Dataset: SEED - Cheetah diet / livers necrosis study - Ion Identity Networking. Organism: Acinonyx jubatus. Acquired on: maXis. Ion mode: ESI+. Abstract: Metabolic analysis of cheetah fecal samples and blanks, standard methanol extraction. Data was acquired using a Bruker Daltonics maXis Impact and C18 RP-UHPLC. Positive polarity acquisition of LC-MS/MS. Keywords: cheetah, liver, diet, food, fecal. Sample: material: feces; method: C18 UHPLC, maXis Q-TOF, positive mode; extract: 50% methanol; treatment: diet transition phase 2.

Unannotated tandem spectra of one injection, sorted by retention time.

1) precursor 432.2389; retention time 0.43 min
(319.1549 100%)
(337.1650 48%)
(301.1431 45%)
(224.0814 37%)
(188.0608 30%)
(206.0701 24%)
(170.0491 23%)
(320.1572 17%)
(153.0223 10%)
(189.0446 10%)
(338.1689 9%)
(302.1327 8%)
(207.0550 8%)
(171.0367 7%)
(176.0642 6%)
(284.1191 5%)
(137.0454 5%)
(160.0629 5%)
(206.0333 5%)
(188.0264 5%)
(283.1346 4%)
(142.0549 4%)
(86.0995 4%)
(170.0140 4%)
(132.1018 4%)
(190.0480 4%)
(260.0795 4%)
(178.0723 4%)
(140.0411 4%)
(144.0324 3%)
(174.0389 3%)
(158.0493 3%)
(208.0639 3%)
(336.0865 3%)
(339.1690 3%)
(242.0910 3%)

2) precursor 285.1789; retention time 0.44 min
(152.0570 100%)
(154.0845 61%)
(135.0314 17%)
(153.0580 10%)
(153.0414 9%)
(172.0982 4%)
(155.0867 3%)
(154.0495 3%)
(70.0677 3%)
(112.0889 2%)
(128.0433 2%)
(136.0384 2%)

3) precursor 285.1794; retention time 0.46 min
(152.0573 100%)
(153.0419 20%)
(135.0318 11%)
(110.0350 8%)
(183.0080 3%)
(164.9980 3%)
(136.0162 2%)
(216.9948 2%)
(154.0271 2%)

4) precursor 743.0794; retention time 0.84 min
(644.0097 100%)
(122.0586 21%)
(645.0140 18%)
(622.0376 9%)
(646.0235 7%)
(623.0366 5%)

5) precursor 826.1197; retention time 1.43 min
(622.0291 100%)
(188.0710 32%)
(623.0292 15%)
(205.0984 10%)
(189.0769 4%)
(249.0645 4%)
(540.0063 3%)

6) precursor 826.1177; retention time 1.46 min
(622.0276 100%)
(188.0713 39%)
(623.0324 21%)
(205.0980 18%)
(249.0603 6%)
(189.0734 3%)

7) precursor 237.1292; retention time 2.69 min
(136.0761 100%)
(119.0481 28%)
(123.0442 21%)
(91.0547 21%)
(147.0450 18%)
(165.0540 13%)
(110.0716 12%)
(95.0519 6%)
(124.0482 6%)
(120.0794 5%)
(137.0793 5%)
(167.0704 5%)
(100.9895 5%)

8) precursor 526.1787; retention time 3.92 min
(503.1625 100%)
(485.1539 43%)
(504.1688 22%)
(387.1873 19%)
(369.1759 11%)
(405.1986 9%)
(486.1483 9%)
(505.1605 8%)
(148.0027 7%)
(129.1025 6%)
(467.1440 5%)
(401.0944 5%)
(487.1381 5%)
(302.1554 4%)
(506.2098 4%)

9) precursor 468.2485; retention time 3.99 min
(344.1745 100%)
(285.1606 29%)
(343.1662 29%)
(345.1781 26%)
(468.2453 10%)
(346.1756 5%)
(283.1454 4%)
(286.1647 4%)
(271.1390 3%)
(225.1398 3%)
(284.1501 2%)
(270.1473 2%)

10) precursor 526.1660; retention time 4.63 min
(401.0801 100%)
(342.0657 47%)
(402.0882 23%)
(385.0800 16%)
(466.1481 16%)
(343.0669 16%)
(508.1506 13%)
(383.0692 12%)
(356.0822 9%)
(384.0755 9%)
(355.0734 8%)
(403.0940 7%)
(344.0777 7%)
(386.0838 7%)
(357.0914 6%)
(467.1488 6%)
(509.1627 5%)
(319.0543 5%)
(339.0783 5%)

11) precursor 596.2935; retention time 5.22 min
(596.2939 100%)
(578.2845 14%)
(299.1382 10%)
(372.9977 3%)

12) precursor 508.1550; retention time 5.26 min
(508.1535 100%)
(490.1454 57%)
(462.1495 30%)
(491.1440 11%)
(463.1545 8%)
(389.1198 7%)
(299.1414 6%)
(286.1295 6%)
(285.1253 6%)
(492.1470 6%)
(226.1109 4%)
(226.9843 4%)
(245.0473 4%)
(287.1382 4%)
(325.0663 4%)
(339.0786 4%)
(403.1265 4%)
(430.1204 4%)
(448.1371 4%)

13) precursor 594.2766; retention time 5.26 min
(594.2718 100%)
(578.2889 15%)

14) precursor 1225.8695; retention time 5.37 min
(373.2743 100%)
(355.2649 60%)
(374.2801 33%)
(817.5887 18%)
(356.2665 13%)
(391.2884 12%)
(818.5839 11%)
(337.2585 5%)
(799.5801 5%)
(800.5745 4%)
(375.2823 4%)
(1058.1947 2%)
(373.1971 2%)
(781.5495 2%)

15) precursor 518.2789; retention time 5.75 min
(431.2481 100%)
(449.2584 80%)
(413.2363 73%)
(467.2685 51%)
(432.2498 23%)
(395.2247 23%)
(495.2653 19%)
(450.2635 16%)
(468.2728 16%)
(414.2408 14%)
(477.2516 11%)
(396.2316 5%)
(433.2573 5%)
(485.2770 4%)
(496.2642 4%)
(451.2513 4%)
(478.2581 4%)
(469.2715 3%)
(397.2397 2%)
(415.2443 2%)

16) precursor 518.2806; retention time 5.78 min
(465.2534 100%)
(447.2408 79%)
(429.2320 63%)
(431.2471 35%)
(449.2594 32%)
(448.2458 26%)
(466.2567 24%)
(413.2369 24%)
(430.2330 21%)
(467.2729 21%)
(432.2435 13%)
(411.2250 12%)
(468.2685 11%)
(487.1915 10%)
(450.2678 9%)
(395.2212 8%)
(414.2357 7%)
(477.2499 5%)
(433.2408 4%)
(393.2532 4%)
(451.2355 4%)

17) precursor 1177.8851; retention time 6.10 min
(357.2797 100%)
(358.2829 26%)
(375.2899 18%)
(785.5922 16%)
(786.5961 9%)
(339.2692 6%)
(376.2932 5%)
(359.2861 3%)
(767.5824 3%)
(787.5999 2%)
(393.3002 2%)

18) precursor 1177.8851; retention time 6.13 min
(357.2797 100%)
(358.2831 25%)
(375.2899 17%)
(785.5921 12%)
(786.5963 6%)
(339.2691 6%)
(376.2936 5%)
(359.2863 3%)
(767.5823 2%)
(393.3006 2%)

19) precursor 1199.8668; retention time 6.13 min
(415.2827 100%)
(416.2864 26%)
(807.5743 15%)
(433.2935 14%)
(413.2665 12%)
(808.5784 9%)
(417.2896 4%)
(434.2972 3%)
(414.2697 3%)
(809.5811 2%)

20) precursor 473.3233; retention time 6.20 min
(473.3235 100%)
(471.3052 13%)

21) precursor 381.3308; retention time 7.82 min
(381.3303 100%)
(129.0475 24%)
(363.3220 17%)
(111.0389 15%)
(127.0329 14%)
(365.2964 14%)
(145.0435 12%)
(126.0543 5%)
(364.3211 5%)

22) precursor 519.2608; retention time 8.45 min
(519.2622 100%)
(363.1772 6%)
(517.3701 5%)
(419.2343 3%)

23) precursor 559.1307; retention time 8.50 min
(559.1323 100%)
(357.0694 11%)
(225.0615 10%)
(223.0626 6%)
(286.0113 5%)
(299.0623 4%)
(301.0577 4%)
(224.0668 4%)
(355.0741 4%)
(519.2598 3%)
(358.0682 3%)
(356.0626 3%)
(227.0413 3%)
(73.0486 3%)
(267.0008 3%)
(268.9964 2%)
(287.0084 2%)
(285.0106 2%)
(133.0888 2%)
(312.3040 2%)
(281.0499 2%)
(300.0634 2%)
(226.0498 2%)

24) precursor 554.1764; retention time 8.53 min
(355.0685 100%)
(551.6323 99%)
(223.0637 86%)
(225.0435 61%)
(299.0630 48%)
(285.0078 46%)
(550.6321 43%)
(356.0715 42%)
(281.0509 40%)
(552.6400 34%)
(267.0002 31%)
(311.2952 27%)
(357.0649 24%)
(199.1337 24%)
(224.0627 19%)
(282.0543 17%)
(300.0635 14%)
(371.0978 13%)
(298.3494 11%)
(372.1020 8%)
(297.0818 8%)
(73.0483 8%)
(287.0052 8%)
(301.0573 8%)
(149.0447 8%)
(226.0619 7%)
(358.0665 7%)
(91.0590 6%)
(207.0326 6%)
(227.0240 6%)
(359.0257 6%)
(226.0412 6%)
(184.8939 5%)

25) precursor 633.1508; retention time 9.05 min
(633.1497 100%)
(357.0697 10%)
(355.0700 5%)
(223.0658 4%)
(356.0709 4%)
(283.2627 3%)
(301.0599 3%)
(299.0620 3%)
(285.0071 3%)
(283.0495 3%)
(281.0504 3%)
(373.0962 3%)
(225.0577 3%)
(431.0828 2%)
(361.0269 2%)
(358.0712 2%)
(287.0056 2%)
(343.0174 2%)
(371.1060 2%)
(227.0481 2%)
(359.0667 2%)
(300.0672 2%)
(372.0994 2%)
(73.0481 1%)
(359.0296 1%)
(362.0333 1%)
(149.0448 1%)
(309.2809 1%)
(282.0534 1%)
(360.0226 1%)
(374.0954 1%)
(288.0038 1%)
(631.5764 1%)
(267.0024 1%)
(207.0355 1%)
(284.0447 1%)

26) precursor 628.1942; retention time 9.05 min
(355.0699 100%)
(223.0649 51%)
(299.0622 38%)
(356.0710 37%)
(285.0101 34%)
(225.0442 22%)
(359.0276 20%)
(371.1019 18%)
(357.0681 16%)
(281.0513 15%)
(341.0199 12%)
(300.0639 12%)
(372.1007 11%)
(266.9990 11%)
(429.0910 10%)
(286.0122 8%)
(360.0309 8%)
(167.0569 7%)
(149.0439 6%)
(224.0635 6%)
(373.0917 6%)
(297.0808 6%)
(207.0324 5%)
(73.0474 5%)
(430.0886 5%)
(361.0247 5%)
(625.0392 5%)
(358.0647 5%)
(303.0200 4%)
(287.0117 4%)
(301.0608 4%)
(282.0548 4%)
(267.9947 3%)
(226.0482 3%)
(227.0280 3%)
(445.1217 2%)

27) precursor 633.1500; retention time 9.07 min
(633.1501 100%)
(357.0687 13%)
(356.0714 7%)
(355.0701 7%)
(223.0637 6%)
(299.0649 4%)
(301.0617 4%)
(285.0104 3%)
(225.0503 3%)
(300.0644 3%)
(287.0078 3%)
(361.0283 3%)
(360.0269 2%)
(358.0644 2%)
(286.0081 2%)
(224.0679 2%)
(281.0515 2%)
(373.0998 2%)
(311.2989 2%)
(227.0391 2%)
(283.2648 2%)
(266.9985 1%)
(343.0185 1%)
(268.9955 1%)
(342.0207 1%)
(371.1013 1%)
(341.0206 1%)
(372.1014 1%)
(431.0878 1%)
(359.0303 1%)
(207.0325 1%)
(283.0493 1%)
(268.0005 1%)
(167.0591 1%)
(282.0525 1%)
(73.0483 1%)

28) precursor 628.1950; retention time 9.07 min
(355.0700 100%)
(223.0639 39%)
(299.0626 32%)
(356.0706 29%)
(285.0110 27%)
(225.0446 20%)
(357.0694 20%)
(281.0515 18%)
(267.0001 15%)
(359.0312 14%)
(224.0638 13%)
(371.1008 12%)
(73.0479 9%)
(341.0197 9%)
(297.0844 8%)
(300.0615 8%)
(149.0444 8%)
(360.0330 7%)
(286.0094 7%)
(429.0858 7%)
(372.1026 6%)
(167.0559 6%)
(226.0432 6%)
(373.0994 5%)
(268.9924 5%)
(287.0101 5%)
(361.0251 4%)
(207.0325 4%)
(358.0678 4%)
(282.0520 4%)
(283.0489 4%)
(445.1185 3%)
(342.0155 3%)
(301.0614 3%)
(625.0420 3%)
(431.0860 3%)

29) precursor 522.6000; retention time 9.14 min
(522.5970 100%)

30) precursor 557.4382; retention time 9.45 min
(557.4395 100%)
(284.8130 9%)
(282.2820 5%)
(184.8877 5%)
(280.2626 5%)
(225.0425 5%)

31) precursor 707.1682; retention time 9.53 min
(707.1689 100%)
(357.0695 8%)
(356.0710 5%)
(223.0632 4%)
(355.0699 4%)
(301.0605 4%)
(361.0280 3%)
(373.1029 3%)
(225.0602 2%)
(299.0664 2%)
(359.0248 2%)
(285.0055 2%)
(358.0699 2%)
(150.0438 2%)
(341.0272 2%)
(300.0674 2%)
(431.0851 2%)
(224.0647 2%)
(302.0594 2%)
(359.0707 2%)
(282.0546 1%)
(149.0460 1%)
(283.0536 1%)
(287.0103 1%)
(267.0021 1%)
(371.1013 1%)
(268.9934 1%)
(169.0503 1%)
(342.0206 1%)
(281.0519 1%)
(430.0860 1%)
(447.1154 1%)
(343.0199 1%)
(227.0429 1%)
(190.9024 1%)
(284.8125 1%)

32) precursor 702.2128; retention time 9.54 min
(355.0695 100%)
(223.0633 47%)
(299.0637 47%)
(356.0711 43%)
(371.1011 29%)
(285.0114 28%)
(359.0288 27%)
(357.0687 25%)
(281.0533 24%)
(429.0870 23%)
(341.0185 19%)
(225.0425 16%)
(360.0266 14%)
(266.9970 12%)
(224.0638 12%)
(372.1053 12%)
(149.0462 11%)
(430.0889 9%)
(445.1190 9%)
(300.0665 9%)
(297.0845 8%)
(73.0482 8%)
(431.0886 7%)
(361.0299 7%)
(358.0702 7%)
(167.0555 7%)
(301.0635 6%)
(282.0502 6%)
(342.0186 5%)
(373.0929 5%)
(447.1069 5%)
(239.0997 5%)
(286.0094 4%)
(226.0424 4%)
(227.0386 4%)
(415.0351 4%)

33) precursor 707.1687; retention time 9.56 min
(707.1686 100%)
(357.0672 8%)
(355.0707 6%)
(356.0699 4%)
(299.0606 4%)
(301.0590 3%)
(223.0624 3%)
(224.0637 3%)
(361.0281 3%)
(343.0139 3%)
(359.0304 2%)
(225.0581 2%)
(287.0081 2%)
(360.0306 2%)
(285.0076 2%)
(373.1016 2%)
(149.0452 2%)
(371.1002 2%)
(281.0506 2%)
(372.1024 2%)
(226.0428 2%)
(283.0479 2%)
(300.0629 2%)
(286.0104 2%)
(431.0892 1%)
(268.9931 1%)
(358.0717 1%)
(297.0812 1%)
(341.0173 1%)
(266.9999 1%)
(167.0555 1%)
(298.0890 1%)
(342.0189 1%)
(362.0361 1%)
(432.0859 1%)
(282.0510 1%)

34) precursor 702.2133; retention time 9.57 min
(355.0689 100%)
(223.0647 52%)
(299.0639 42%)
(356.0704 36%)
(359.0305 31%)
(429.0889 27%)
(371.1010 27%)
(285.0103 27%)
(281.0514 26%)
(341.0195 18%)
(225.0425 18%)
(360.0309 17%)
(357.0665 17%)
(224.0648 17%)
(73.0474 15%)
(267.0007 13%)
(297.0822 11%)
(149.0447 10%)
(430.0905 9%)
(373.0880 8%)
(361.0276 8%)
(300.0609 8%)
(372.1040 8%)
(301.0640 8%)
(343.0135 7%)
(282.0493 7%)
(342.0212 6%)
(431.0878 5%)
(207.0322 5%)
(287.0063 5%)
(167.0542 5%)
(446.1198 4%)
(447.1144 4%)
(283.0463 4%)
(298.0831 4%)
(286.0078 4%)

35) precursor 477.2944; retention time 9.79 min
(253.0431 100%)
(309.1043 64%)
(365.1683 44%)
(147.1158 23%)
(254.0470 19%)
(307.1142 11%)
(327.1176 9%)
(461.2534 7%)
(148.1187 7%)
(310.1123 6%)
(137.0100 6%)
(80.9503 5%)
(366.1658 5%)
(421.1900 5%)
(271.0507 5%)
(138.9067 4%)

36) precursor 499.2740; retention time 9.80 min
(499.2737 100%)
(284.8107 10%)
(497.3755 9%)

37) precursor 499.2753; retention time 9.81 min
(499.2727 100%)
(497.3784 9%)
(284.8163 8%)
(171.0153 4%)

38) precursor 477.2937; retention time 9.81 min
(253.0424 100%)
(309.1043 43%)
(254.0478 31%)
(365.1698 27%)
(147.1172 15%)
(366.1715 11%)
(177.0112 10%)
(271.0566 10%)
(310.1124 9%)
(461.2666 9%)
(475.2823 7%)
(327.1112 6%)
(137.0088 5%)
(475.3410 5%)
(153.0646 4%)
(293.0719 4%)

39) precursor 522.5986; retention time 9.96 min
(522.5973 100%)
(190.9049 11%)

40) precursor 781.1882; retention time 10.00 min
(781.1864 100%)
(357.0669 15%)
(355.0692 14%)
(356.0730 10%)
(223.0640 7%)
(299.0659 7%)
(285.0110 6%)
(301.0614 5%)
(361.0272 5%)
(359.0285 5%)
(373.0980 5%)
(300.0636 4%)
(358.0689 4%)
(225.0588 4%)
(372.1055 4%)
(360.0269 4%)
(431.0841 3%)
(371.0990 3%)
(342.0176 3%)
(430.0917 3%)
(281.0515 3%)
(266.9977 3%)
(429.0887 3%)
(282.0542 2%)
(286.0126 2%)
(287.0143 2%)
(445.1188 2%)
(73.0470 2%)
(298.0827 2%)
(167.0565 2%)
(341.0194 2%)
(207.0317 2%)
(283.0434 2%)
(267.9992 2%)
(417.0361 2%)
(224.0638 2%)
